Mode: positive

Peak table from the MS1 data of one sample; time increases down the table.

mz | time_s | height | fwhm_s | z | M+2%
391.810 | 762 | 9.3e0 | 16 | - | -
135.971 | 763 | 1.8e1 | 30 | - | -
184.926 | 763 | 1.5e1 | 11 | - | -
101.143 | 763 | 5.1e0 | 7 | - | -
179.067 | 764 | 9.1e0 | 5 | - | -
255.226 | 764 | 6.2e0 | 14 | - | -
248.865 | 764 | 6.1e0 | 13 | - | -
250.862 | 765 | 2.2e1 | 5 | - | -
156.987 | 765 | 1.8e1 | 10 | - | -
185.984 | 765 | 1.3e1 | 13 | - | -
128.957 | 765 | 1.0e1 | 9 | - | -
468.386 | 766 | 1.0e1 | 10 | - | -
159.968 | 766 | 7.7e0 | 12 | - | -
140.951 | 767 | 2.1e1 | 14 | - | -
187.921 | 767 | 1.3e1 | 10 | - | -
293.888 | 767 | 1.2e1 | 10 | - | -
130.966 | 767 | 6.1e0 | 15 | - | -
119.957 | 768 | 1.7e1 | 29 | - | -
100.408 | 768 | 9.3e0 | 6 | - | -
239.887 | 769 | 1.1e1 | 9 | - | -
154.968 | 770 | 2.5e1 | 20 | - | -
100.459 | 770 | 5.1e0 | 7 | - | -
100.956 | 772 | 2.5e1 | 31 | - | -
297.075 | 772 | 1.6e1 | 8 | - | -
112.517 | 772 | 1.4e1 | 6 | - | -
149.933 | 773 | 2.3e1 | 4 | - | -
108.907 | 773 | 1.0e1 | 13 | - | -
102.968 | 773 | 8.4e0 | 13 | - | -
187.929 | 774 | 1.8e1 | 11 | - | -
256.909 | 774 | 1.6e1 | 10 | - | -
181.927 | 774 | 1.2e1 | 11 | - | -
106.908 | 774 | 9.1e0 | 7 | - | -
100.622 | 774 | 8.1e0 | 8 | - | -
223.062 | 774 | 6.1e0 | 6 | - | -
600.453 | 774 | 4.1e0 | 9 | - | -
432.197 | 775 | 2.1e1 | 5 | 2 | -
244.886 | 775 | 1.9e1 | 12 | - | -
250.864 | 775 | 1.9e1 | 6 | - | -
512.408 | 775 | 1.4e1 | 7 | - | -
112.965 | 776 | 1.8e1 | 13 | - | -
645.437 | 776 | 1.7e1 | 7 | - | -
153.128 | 776 | 1.3e1 | 13 | - | -
433.192 | 776 | 1.1e1 | 5 | - | -
135.924 | 776 | 6.1e0 | 8 | - | -
141.988 | 777 | 1.8e1 | 12 | - | -
116.961 | 777 | 1.1e1 | 9 | - | -
111.970 | 777 | 9.1e0 | 10 | - | -
102.124 | 777 | 5.1e0 | 8 | - | -
102.505 | 778 | 1.8e1 | 32 | - | -
223.989 | 778 | 1.8e1 | 29 | - | -
113.014 | 778 | 1.4e1 | 14 | - | -
807.487 | 778 | 5.1e0 | 6 | - | -
223.057 | 779 | 8.1e0 | 9 | - | -
297.084 | 780 | 2.1e1 | 10 | - | -
125.964 | 780 | 1.3e1 | 14 | - | -
298.081 | 780 | 1.0e1 | 8 | - | -
189.925 | 780 | 8.1e0 | 24 | - | -
110.015 | 780 | 7.3e0 | 6 | - | -
158.963 | 782 | 2.3e1 | 9 | - | -
156.990 | 782 | 1.9e1 | 10 | - | -
102.129 | 782 | 1.2e1 | 7 | - | -
228.223 | 782 | 1.0e1 | 7 | - | -
114.958 | 783 | 2.0e1 | 13 | - | -
184.920 | 784 | 1.3e1 | 11 | - | -
185.987 | 784 | 1.1e1 | 16 | - | -
179.072 | 785 | 1.0e1 | 6 | - | -
101.160 | 785 | 9.9e0 | 8 | - | -
267.894 | 785 | 8.6e0 | 6 | - | -
133.928 | 785 | 8.1e0 | 4 | - | -
170.097 | 785 | 6.1e0 | 11 | - | -
154.966 | 786 | 2.2e1 | 34 | - | -
590.411 | 786 | 1.4e1 | 10 | - | -
153.959 | 786 | 1.3e1 | 17 | - | -
108.962 | 786 | 8.1e0 | 16 | - | -
109.515 | 786 | 7.4e0 | 12 | - | -
100.960 | 788 | 2.1e1 | 8 | - | -
634.448 | 788 | 1.4e1 | 7 | - | -
100.306 | 788 | 1.1e1 | 8 | - | -
119.962 | 789 | 1.5e1 | 15 | - | -
172.986 | 789 | 1.1e1 | 5 | - | -
291.885 | 790 | 2.5e1 | 9 | - | -
103.958 | 790 | 1.2e1 | 11 | - | -
281.049 | 790 | 1.2e1 | 12 | - | -
183.966 | 790 | 1.1e1 | 13 | - | -
153.123 | 790 | 9.1e0 | 7 | - | -
154.998 | 790 | 6.9e0 | 8 | - | -
546.399 | 792 | 1.6e1 | 5 | - | -
111.974 | 792 | 1.3e1 | 7 | - | -
171.146 | 793 | 1.1e1 | 12 | - | -
185.924 | 793 | 9.1e0 | 5 | - | -
178.989 | 793 | 7.1e0 | 10 | - | -
112.516 | 794 | 1.5e1 | 12 | - | -
502.369 | 794 | 1.2e1 | 5 | - | -
128.028 | 794 | 9.1e0 | 20 | - | -
118.962 | 794 | 8.1e0 | 11 | - | -
108.965 | 794 | 7.0e0 | 6 | - | -
391.276 | 795 | 1.9e1 | 24 | - | -
102.093 | 795 | 1.6e1 | 15 | - | -
102.008 | 795 | 1.5e1 | 14 | - | -
702.532 | 795 | 1.3e1 | 14 | - | -
